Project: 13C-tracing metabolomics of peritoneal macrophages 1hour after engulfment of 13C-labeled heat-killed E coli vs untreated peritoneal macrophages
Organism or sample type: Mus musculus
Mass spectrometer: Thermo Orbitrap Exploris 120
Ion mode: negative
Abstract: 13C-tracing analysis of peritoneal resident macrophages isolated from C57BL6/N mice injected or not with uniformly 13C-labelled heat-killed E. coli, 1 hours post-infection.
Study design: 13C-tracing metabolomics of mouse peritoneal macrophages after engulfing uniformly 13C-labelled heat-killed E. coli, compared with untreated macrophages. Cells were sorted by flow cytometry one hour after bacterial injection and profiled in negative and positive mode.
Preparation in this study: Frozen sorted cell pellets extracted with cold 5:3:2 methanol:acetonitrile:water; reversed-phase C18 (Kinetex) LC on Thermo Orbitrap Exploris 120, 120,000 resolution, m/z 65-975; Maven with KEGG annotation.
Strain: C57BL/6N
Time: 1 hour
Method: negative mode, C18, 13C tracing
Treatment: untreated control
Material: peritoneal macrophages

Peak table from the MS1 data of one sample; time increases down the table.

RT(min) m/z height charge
1.91 487.219 3.4e5 -
1.91 489.271 2.5e5 -
1.91 515.250 2.2e5 -
1.91 649.330 2.2e5 -
1.91 316.779 2.1e5 -
1.91 355.112 1.9e5 -
1.91 519.281 1.8e5 -
1.91 239.067 1.8e5 -
1.91 96.959 1.5e5 -
1.91 441.177 1.4e5 -
1.91 395.171 1.4e5 -
1.91 471.187 1.3e5 -
1.91 238.102 1.3e5 -
1.91 239.129 5.1e5 -
1.91 461.239 4.4e5 -
1.91 138.020 3.9e5 -
1.91 279.124 3.4e5 -
1.91 217.854 2.8e5 -
1.91 337.166 2.1e5 -
1.91 163.076 2.0e5 -
1.91 491.250 2.0e5 -
1.91 545.297 1.8e5 -
1.92 459.224 5.6e5 -
1.92 211.134 5.1e5 -
1.92 283.104 4.7e5 -
1.92 325.166 4.0e5 -
1.92 209.155 3.9e5 -
1.92 427.197 3.7e5 -
1.92 270.208 3.4e5 -
1.92 321.174 2.5e5 -
1.92 487.291 2.1e5 -
1.92 386.190 1.9e5 -
1.92 533.261 1.5e5 -
1.92 419.265 1.5e5 -
1.92 282.207 7.2e5 -
1.92 473.239 5.1e5 1
1.92 609.329 4.4e5 -
1.92 77.792 3.6e5 -
1.92 417.249 3.1e5 -
1.92 577.324 2.8e5 -
1.92 249.113 1.6e5 -
1.92 337.130 1.2e5 -
1.92 416.237 1.1e5 -
1.92 379.156 8.0e5 -
1.92 301.202 5.4e5 -
1.92 287.223 4.0e5 -
1.92 473.276 3.7e5 -
1.92 396.146 3.1e5 -
1.92 292.203 2.5e5 -
1.92 295.086 2.4e5 -
1.92 93.021 2.0e5 -
1.93 183.012 7.0e5 -
1.93 77.792 6.9e5 -
1.93 283.155 6.0e5 -
1.93 413.182 5.4e5 -
1.93 366.222 4.5e5 -
1.93 719.441 4.1e5 1
1.93 409.099 3.5e5 -
1.93 347.208 3.3e5 -
1.93 323.150 3.1e5 -
1.93 234.820 3.0e5 -
1.93 369.127 2.2e5 -
1.93 529.266 2.2e5 -
1.93 153.092 1.7e5 -
1.93 344.180 1.6e5 -
1.93 287.186 7.4e5 1
1.93 332.174 4.1e5 -
1.93 150.002 3.1e5 -
1.93 383.172 2.6e5 -
1.93 531.281 2.5e5 -
1.93 469.208 1.6e5 -
1.93 160.038 1.4e5 -
1.93 451.087 1.1e5 -
1.94 554.346 6.7e5 1
1.94 355.176 6.1e5 -
1.94 399.202 6.1e5 -
1.94 269.103 5.9e5 -
1.94 413.218 4.8e5 -
1.94 369.192 3.7e5 -
1.94 695.350 3.4e5 1
1.94 405.249 1.8e5 -
1.94 447.260 1.3e5 -
1.94 305.216 4.6e5 -
1.94 471.224 4.0e5 -
1.94 341.179 3.3e5 -
1.94 383.208 3.3e5 -
1.94 543.281 2.3e5 -
1.94 499.219 2.2e5 -
1.94 540.331 2.0e5 -
1.94 87.045 2.0e5 -
1.94 527.251 1.9e5 -
1.94 100.934 1.4e5 -
1.95 371.171 7.9e5 1
1.95 169.087 7.1e5 -
1.95 329.233 5.1e5 -
1.95 177.092 3.3e5 -
1.95 455.192 2.3e5 -
1.95 402.185 2.0e5 -
1.95 461.276 2.0e5 -
1.95 261.985 1.5e5 -
1.95 764.544 1.2e5 -
1.95 337.185 7.5e5 -
1.95 197.118 7.2e5 -
1.95 211.036 5.5e5 -
1.95 733.457 4.4e5 1
1.95 709.366 4.1e5 -
1.95 441.213 3.3e5 -
1.95 147.959 2.6e5 -
1.95 359.244 2.6e5 -
1.95 66.010 1.7e5 -
1.95 389.236 1.5e5 -
1.95 81.296 1.5e5 -
1.96 407.187 8.1e5 1
1.96 277.145 7.7e5 -
1.96 673.358 5.9e5 -
1.96 161.914 5.7e5 -
1.96 81.296 5.6e5 -
1.96 423.115 2.5e5 -
1.96 517.266 2.3e5 -
1.96 179.108 1.7e5 -
1.96 441.253 8.2e5 -
1.96 323.190 7.4e5 -
1.96 311.187 3.2e5 -
1.96 543.445 6.9e5 1
1.96 345.228 6.3e5 -
1.96 165.056 6.1e5 -
1.96 375.257 5.1e5 -
1.96 309.170 3.0e5 -
1.96 152.035 2.8e5 -
1.97 485.278 5.9e5 -
1.97 665.392 5.0e5 -
1.97 529.304 3.2e5 -
1.97 519.355 3.2e5 -
1.97 573.329 3.0e5 -
1.97 469.244 2.8e5 -
1.97 513.271 2.1e5 -
1.97 439.198 1.6e5 -
1.97 832.607 1.3e5 -
1.97 158.061 3.2e5 -
1.97 193.062 2.5e5 -
1.97 275.186 2.3e5 -
1.97 513.235 1.6e5 -
1.97 141.092 1.3e5 -
1.98 415.234 7.2e5 -
1.98 679.407 4.9e5 -
1.98 411.241 2.8e5 -
1.98 331.213 2.7e5 -
1.98 84.800 2.4e5 -
1.98 357.265 2.1e5 -
1.98 404.201 1.8e5 -
1.98 85.029 1.7e5 -
1.98 748.476 1.5e5 -
1.98 308.198 1.5e5 -
1.98 374.190 1.4e5 -
1.98 483.224 1.4e5 -
1.98 460.227 1.4e5 -
1.98 367.231 3.0e5 -
1.98 557.297 2.7e5 -
1.98 402.222 1.9e5 -
1.98 764.545 1.2e5 -
1.99 270.208 5.3e5 -
1.99 284.223 4.3e5 -
1.99 236.105 2.9e5 -
1.99 221.155 2.5e5 -
1.99 231.160 2.2e5 -
1.99 356.172 1.8e5 -
1.99 531.318 1.4e5 -
1.99 400.206 1.3e5 -
1.99 330.200 1.3e5 -
1.99 269.176 8.0e5 1
1.99 501.271 2.7e5 -
1.99 485.239 2.6e5 -
1.99 183.103 2.0e5 -
1.99 531.281 1.8e5 -
1.99 213.077 1.7e5 -
1.99 545.261 1.3e5 -
1.99 477.271 1.2e5 -
2.00 580.362 5.2e5 1
2.00 459.260 3.9e5 -
2.00 313.202 3.8e5 -
2.00 166.051 3.3e5 -
2.00 418.215 3.0e5 -
2.00 291.160 3.0e5 -
2.00 748.569 2.9e5 -
2.00 403.270 2.5e5 -
2.00 267.160 2.4e5 -
2.00 381.247 2.0e5 -
2.00 363.202 1.9e5 -
2.00 363.166 1.6e5 -
2.00 475.219 1.3e5 -
2.00 566.346 1.2e5 -
2.00 559.276 1.1e5 -
2.00 401.218 6.5e5 -
2.00 387.239 4.6e5 -
2.00 403.234 3.9e5 -
2.00 208.062 3.4e5 -
2.00 297.047 3.3e5 -
2.00 427.234 2.9e5 -
2.00 343.249 2.7e5 -
2.00 347.208 1.5e5 -
